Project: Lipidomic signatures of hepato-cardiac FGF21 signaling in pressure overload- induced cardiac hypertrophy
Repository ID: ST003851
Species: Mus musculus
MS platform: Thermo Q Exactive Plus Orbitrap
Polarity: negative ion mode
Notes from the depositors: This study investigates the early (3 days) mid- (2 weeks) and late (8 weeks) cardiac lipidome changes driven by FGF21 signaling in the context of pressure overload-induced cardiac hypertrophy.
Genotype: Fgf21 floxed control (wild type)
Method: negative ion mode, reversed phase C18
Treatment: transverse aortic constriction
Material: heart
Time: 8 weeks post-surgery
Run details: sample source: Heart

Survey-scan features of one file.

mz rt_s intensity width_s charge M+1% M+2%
189.888 646 2.9e5 215 - - -
325.181 646 1.2e5 75 - - -
164.996 647 5.9e4 195 - - -
485.025 647 5.9e4 5 - - -
212.997 649 7.4e4 6 - - -
875.473 651 1.4e5 12 1 65 -
826.470 651 9.6e4 10 - - -
161.888 651 9.4e4 28 - - -
419.033 651 8.4e4 30 - - -
182.986 651 7.2e4 26 - - -
230.987 651 6.1e4 11 - - -
894.625 651 8.3e4 8 1 43 -
166.890 651 6.7e4 133 - - -
846.635 651 5.8e4 12 - - -
752.561 652 3.9e5 14 1 56 15
473.283 652 1.4e5 26 - - -
369.036 652 6.3e4 145 - - -
163.912 652 6.2e4 20 - - -
772.587 653 1.9e5 19 - - -
981.538 654 2.4e5 23 - - -
742.632 654 9.1e4 22 - - -
901.599 654 7.1e4 21 - - -
533.043 654 7.1e4 41 - - -
854.592 654 6.6e4 60 - - -
332.998 654 6.2e4 105 - - -
593.044 654 5.9e4 80 - - -
725.642 655 1.5e5 25 - - -
279.006 655 7.3e4 25 - - -
349.013 655 6.7e4 45 - - -
746.616 655 1.2e5 16 - - -
423.008 655 6.7e4 55 - - -
230.988 655 6.2e4 10 - - -
559.041 655 5.8e4 32 - - -
849.598 657 2.2e5 24 1 60 -
980.539 657 1.5e5 21 - - -
822.580 657 1.4e5 19 - - -
778.577 658 3.8e5 12 1 47 16
946.586 658 1.9e5 25 1 67 31
900.596 658 1.3e5 20 - - -
212.997 658 6.8e4 21 - - -
773.591 659 1.3e5 14 - - -
982.540 660 1.5e5 19 1 53 -
341.858 660 8.4e4 30 - - -
152.996 660 6.9e4 76 - - -
267.006 660 6.0e4 140 - - -
220.984 663 8.0e4 7 - - -
251.140 663 6.2e4 54 - - -
342.856 664 1.2e5 60 - - -
231.005 664 5.8e4 51 - - -
627.532 667 1.5e5 11 1 51 -
724.520 668 9.7e4 8 1 44 -
768.556 669 1.5e5 11 1 53 -
746.615 670 7.5e4 32 - - -
844.596 670 7.1e4 6 - - -
821.581 671 6.1e4 12 - - -
882.624 674 3.8e5 16 - - -
228.905 674 9.1e4 50 - - -
572.433 674 9.0e4 9 - - -
154.991 674 7.4e4 140 - - -
403.022 674 6.8e4 27 - - -
467.014 674 6.5e4 31 - - -
884.631 674 6.6e4 15 - - -
883.628 677 2.1e5 17 - - -
230.987 678 5.8e4 11 - - -
803.581 681 1.3e5 13 - - -
501.036 681 5.8e4 102 - - -
908.640 681 1.2e5 19 1 55 -
178.858 681 1.1e5 18 - - -
359.846 681 1.0e5 53 - - -
212.997 681 6.3e4 11 - - -
728.561 682 3.3e5 14 1 47 18
307.002 682 6.1e4 189 - - -
358.848 684 7.4e4 48 - - -
194.988 684 7.0e4 82 - - -
453.018 684 6.3e4 81 - - -
649.455 684 3.7e5 9 1 42 13
860.630 684 2.5e5 15 1 24 -
183.916 684 2.2e5 112 - - -
802.577 684 1.5e5 11 - - -
376.836 684 1.1e5 54 - - -
212.910 685 1.3e5 123 - - -
330.858 686 2.6e5 37 - - -
227.907 687 1.8e5 114 - - -
226.909 687 1.3e5 87 - - -
778.566 688 9.6e4 15 - - -
804.578 688 8.6e4 25 - - -
879.596 688 8.5e4 23 - - -
850.561 688 6.7e4 65 - - -
215.845 693 7.4e4 78 - - -
451.039 695 6.0e4 164 - - -
800.627 697 1.9e5 10 1 53 -
805.645 698 3.5e5 16 1 46 -
653.548 699 1.4e5 11 - - -
750.535 699 7.2e4 10 1 63 -
349.817 700 9.7e4 110 - - -
293.180 700 6.5e4 75 - - -
752.561 700 2.6e5 12 1 41 -
806.572 701 2.3e5 11 1 54 -
239.817 701 5.8e4 43 - - -
885.644 702 7.3e4 19 - - -
654.552 702 6.6e4 10 - - -
159.884 702 3.1e5 214 1 14 -
178.858 703 1.2e5 12 - - -
218.877 703 1.2e5 8 - - -
245.816 703 8.3e4 51 - - -
176.858 703 6.8e4 24 - - -
812.583 703 6.2e4 11 - - -
782.572 703 5.9e4 13 - - -
893.485 704 1.1e5 11 1 57 -
844.481 706 7.0e4 11 - - -
892.487 706 6.2e4 12 - - -
884.640 707 1.4e5 18 - - -
334.856 708 3.9e5 115 - - -
164.894 708 3.8e5 212 - - -
335.857 708 2.5e5 115 - - -
178.858 708 1.2e5 12 - - -
202.856 708 1.2e5 111 - - -
511.040 708 5.8e4 140 - - -
158.892 709 3.6e5 209 - - -
298.867 709 7.3e4 107 - - -
176.858 709 6.7e4 15 - - -
403.021 709 6.0e4 61 - - -
330.858 710 2.9e5 21 - - -
218.877 710 1.4e5 11 - - -
698.550 711 7.9e4 13 - - -
241.825 711 7.4e4 49 - - -
221.878 712 1.6e5 202 - - -
245.004 712 5.8e4 21 - - -
764.561 714 1.6e5 14 1 59 -
1381.858 714 6.5e4 9 1 91 -
778.577 716 1.4e5 21 - - -
820.588 718 1.4e5 17 1 55 -
178.858 719 1.2e5 5 - - -
779.580 719 7.2e4 17 - - -
163.886 720 1.9e5 215 - - -
790.577 720 8.4e4 11 - - -
218.877 724 1.4e5 18 - - -
834.636 724 7.4e4 15 1 46 -
636.558 725 6.5e4 10 - - -
875.687 727 2.3e5 15 1 70 -
176.858 727 6.1e4 5 - - -
857.677 727 9.1e4 15 1 50 -
966.575 727 6.4e4 12 - - -
931.623 728 6.3e4 15 - - -
157.884 730 1.8e5 217 - - -
802.577 730 1.8e5 11 - - -
849.671 730 1.0e5 15 1 54 -
178.858 732 1.3e5 13 - - -
182.918 732 9.1e4 87 - - -
820.608 736 8.9e4 22 - - -
222.878 737 3.5e5 211 - - -
218.877 737 1.2e5 4 - - -
176.858 737 6.8e4 11 - - -
220.877 739 2.4e5 210 - - -
200.850 739 1.7e5 114 - - -
217.853 739 6.0e4 103 - - -
216.853 739 1.9e5 112 - - -
195.854 739 7.5e4 23 - - -
219.878 740 2.0e5 216 - - -
178.858 740 1.4e5 8 - - -
176.858 740 6.8e4 4 - - -
224.880 742 1.5e5 205 - - -
180.972 742 8.3e4 122 - - -
184.863 743 7.4e4 28 - - -
337.856 743 6.7e4 43 - - -
158.885 743 3.0e5 215 - - -
243.906 743 2.3e5 108 - - -
1185.737 743 1.8e5 20 1 80 -
206.972 743 8.0e4 90 - - -
330.858 744 3.0e5 25 - - -
247.824 744 1.3e5 105 - - -
304.866 744 1.2e5 111 - - -
825.605 745 1.1e5 11 1 51 -
740.561 746 1.0e5 15 1 46 -
333.857 747 3.6e5 116 - - -
178.858 747 1.7e5 6 - - -
796.588 747 8.2e4 16 1 53 -
161.893 748 3.9e5 214 - - -
816.613 748 8.0e4 15 1 59 -
176.858 750 7.9e4 9 - - -
338.858 754 2.3e5 115 - - -
176.858 754 7.4e4 4 - - -
212.997 754 7.3e4 16 - - -
330.858 755 2.9e5 37 - - -
1141.844 755 5.9e4 16 - - -
843.594 755 1.7e5 15 - - -
952.508 755 1.1e5 13 - - -
473.283 755 6.9e4 15 - - -
860.591 756 2.5e5 15 1 29 -
950.507 756 1.0e5 12 - - -
371.015 756 7.5e4 51 - - -
610.562 756 6.4e4 16 - - -
723.536 756 6.3e4 23 - - -
848.631 756 5.9e4 28 - - -
902.502 757 1.7e5 12 1 58 -
178.858 757 1.5e5 9 - - -
230.987 757 6.0e4 14 - - -
951.506 758 2.0e5 13 - - -
830.599 758 1.1e5 12 - - -
870.564 758 7.7e4 15 1 66 -
243.953 758 7.0e4 23 - - -
805.586 758 2.6e5 12 1 20 -
609.558 758 1.6e5 20 - - -
762.601 758 1.4e5 19 - - -
844.596 758 1.2e5 15 - - -
839.620 758 1.0e5 15 1 67 -
180.889 759 6.6e4 35 - - -
421.012 759 6.0e4 20 - - -
259.901 760 8.8e4 49 - - -
176.858 760 7.5e4 9 - - -
258.901 761 3.3e5 114 - - -
218.877 761 1.2e5 15 - - -
198.864 762 2.2e5 114 - - -
244.829 762 6.8e4 103 - - -
332.856 764 2.5e5 107 - - -
210.848 764 1.0e5 93 - - -
302.865 765 8.7e4 61 - - -
197.856 765 8.7e4 54 - - -
297.244 765 5.8e4 22 - - -
792.613 765 1.1e5 29 - - -
178.858 766 1.4e5 5 - - -
218.877 766 1.2e5 5 - - -
176.858 766 7.5e4 6 - - -
192.889 768 3.0e5 214 - - -
178.858 770 1.4e5 3 - - -
624.558 770 1.2e5 12 1 56 -
240.911 770 1.1e5 106 - - -
218.877 771 1.3e5 5 - - -
274.896 771 1.0e5 22 - - -
186.887 773 2.6e5 215 - - -
178.977 773 5.9e4 25 - - -
155.886 774 2.8e5 212 - - -
178.858 774 1.4e5 10 - - -
218.877 775 1.3e5 6 - - -
301.866 775 8.0e4 116 - - -
161.912 776 1.3e5 107 - - -
197.851 776 9.2e4 21 - - -
366.807 776 6.8e4 20 - - -
160.885 777 2.0e5 211 - - -
341.885 777 1.4e5 24 - - -
236.841 777 9.5e4 32 - - -
210.848 777 7.7e4 11 - - -
190.858 778 1.1e5 28 - - -
201.879 778 1.1e5 106 - - -
205.877 778 1.2e5 111 - - -
656.584 779 8.8e4 6 - - -
206.878 780 8.1e4 20 - - -
712.566 780 7.8e4 8 - - -
177.907 780 6.7e4 108 - - -
197.906 780 6.6e4 10 - - -
732.556 780 6.2e4 4 - - -
353.005 780 6.0e4 40 - - -
204.878 781 1.2e5 110 - - -
173.881 781 1.1e5 25 - - -
152.910 781 7.6e4 15 - - -
171.884 782 3.6e5 27 - - -
219.875 782 1.8e5 27 - - -
249.892 782 1.1e5 12 - - -
223.019 782 6.0e4 12 - - -
216.879 783 2.3e5 211 - - -
341.196 783 6.4e4 17 - - -
803.629 783 5.9e4 15 - - -
781.596 784 2.3e5 5 - - -
203.877 784 8.4e4 34 - - -
209.880 784 8.0e4 22 - - -
192.855 784 7.5e4 29 - - -
879.597 784 7.3e4 9 - - -
180.855 784 7.1e4 11 - - -
419.033 784 6.4e4 16 - - -
435.028 784 6.1e4 28 - - -
207.878 785 1.8e5 64 - - -
818.629 785 1.1e5 12 1 52 -
308.998 785 6.4e4 14 - - -
389.006 785 6.0e4 28 - - -
214.846 785 5.9e4 22 - - -
832.609 786 2.8e5 12 1 44 -
814.643 786 1.4e5 4 1 44 -
467.034 786 5.9e4 29 - - -
499.040 786 5.8e4 9 - - -
820.587 786 2.2e5 4 1 56 -
872.684 786 2.1e5 4 - - -
667.564 786 1.5e5 5 - - -
210.848 786 1.1e5 11 - - -
208.848 786 6.4e4 13 - - -
758.572 787 3.9e5 6 1 49 -
846.668 787 3.4e5 4 1 46 -
819.661 787 1.7e5 5 - - -
872.640 787 1.3e5 10 1 50 -
868.645 787 1.2e5 5 - - -
796.587 787 9.5e4 5 - - -
850.561 787 8.3e4 43 1 61 -
178.858 788 2.0e5 6 - - -
878.593 788 1.3e5 16 - - -
774.582 788 1.2e5 3 - - -
533.042 788 8.9e4 36 - - -
353.025 788 8.0e4 21 - - -
519.027 788 7.5e4 12 - - -
515.052 788 6.3e4 40 - - -
487.021 788 6.1e4 11 - - -
1006.606 789 2.8e5 6 1 74 -
925.663 789 2.0e5 4 1 57 -
960.670 789 1.5e5 5 - - -
627.029 789 5.9e4 8 - - -
421.012 789 5.8e4 28 - - -
581.527 790 3.8e5 23 - - -
934.655 790 2.6e5 5 - - -
473.283 790 2.3e5 12 - - -
878.502 790 2.1e5 4 - - -
1005.606 790 2.1e5 6 - - -
245.004 790 9.6e4 34 - - -
579.028 790 9.3e4 54 - - -
307.002 790 7.6e4 52 - - -
399.010 790 7.4e4 12 - - -
331.023 790 6.7e4 5 - - -
358.996 790 5.9e4 16 - - -
990.710 791 2.9e5 4 - - -
709.647 791 2.5e5 8 1 58 -
701.584 791 1.8e5 9 - - -
718.575 791 1.8e5 6 - - -
815.562 791 1.2e5 11 1 58 -
808.586 791 1.2e5 4 - - -
822.602 791 1.2e5 5 - - -
743.595 791 1.1e5 8 - - -
760.585 791 1.0e5 6 - - -
1024.888 791 9.7e4 6 - - -
286.141 791 8.4e4 7 - - -
695.504 791 8.3e4 16 - - -
583.040 791 7.9e4 61 - - -
433.048 791 7.9e4 11 - - -
1007.898 791 7.6e4 11 1 66 -
509.024 791 6.9e4 17 - - -
605.044 791 6.4e4 27 - - -
399.027 791 6.3e4 14 - - -
587.035 791 6.0e4 9 - - -
1141.844 793 3.0e5 11 1 104 51
979.592 793 2.8e5 6 - - -
899.647 793 2.8e5 6 1 50 -
626.548 793 2.7e5 7 1 35 -
598.517 793 2.3e5 6 1 34 -
735.582 793 2.0e5 6 1 53 -
790.540 793 1.2e5 26 - - -
1111.847 793 1.1e5 4 - - -
559.041 793 1.1e5 15 - - -
723.536 793 1.1e5 22 - - -
1122.877 793 8.8e4 6 - - -
160.887 793 7.6e4 7 - - -
784.588 793 7.2e4 8 - - -
774.637 793 6.8e4 6 - - -
713.045 793 6.4e4 13 - - -
209.092 793 6.0e4 9 - - -
715.040 793 5.8e4 6 - - -
582.530 793 2.0e5 20 - - -
481.333 793 1.4e5 10 - - -
863.687 793 1.3e5 4 - - -
293.180 793 1.3e5 19 - - -
222.999 793 9.2e4 74 - - -
191.082 793 9.0e4 6 - - -
595.023 793 8.9e4 32 - - -
284.998 793 8.2e4 12 - - -
169.007 793 7.6e4 21 - - -
613.050 793 6.9e4 16 - - -
595.040 793 6.7e4 6 - - -
615.046 793 6.7e4 44 - - -
543.046 793 6.7e4 26 - - -
703.041 793 5.8e4 19 - - -
163.888 794 6.2e4 26 - - -
730.577 795 3.3e5 6 1 40 -
279.172 795 1.1e5 36 - - -
465.018 795 8.9e4 24 - - -
607.023 795 7.3e4 12 - - -
511.040 795 7.1e4 63 - - -
431.016 795 7.1e4 21 - - -
643.041 795 7.1e4 62 - - -
591.048 795 7.1e4 47 - - -
317.006 795 7.0e4 14 - - -
879.596 795 6.8e4 16 - - -
207.113 795 6.4e4 39 - - -
230.988 795 6.0e4 25 - - -
581.024 795 5.8e4 12 - - -
176.858 795 1.8e5 6 - - -
819.412 795 1.8e5 3 - - -
152.996 795 8.8e4 4 - - -
629.025 795 6.0e4 20 - - -
417.017 795 5.9e4 47 - - -
463.023 795 5.9e4 13 - - -
210.848 796 2.3e5 4 - - -
150.888 796 2.0e5 10 - - -
877.629 796 1.4e5 7 1 72 -
208.848 796 1.1e5 22 - - -
152.885 796 1.0e5 11 - - -
273.017 796 1.0e5 60 - - -
209.003 796 8.9e4 30 - - -
495.029 796 8.2e4 24 - - -
427.021 796 6.9e4 17 - - -
401.042 796 6.9e4 22 - - -
243.906 796 6.5e4 3 - - -
850.610 796 6.5e4 5 - - -
332.998 796 6.0e4 8 - - -
295.001 796 5.9e4 44 - - -
467.034 796 5.8e4 11 - - -
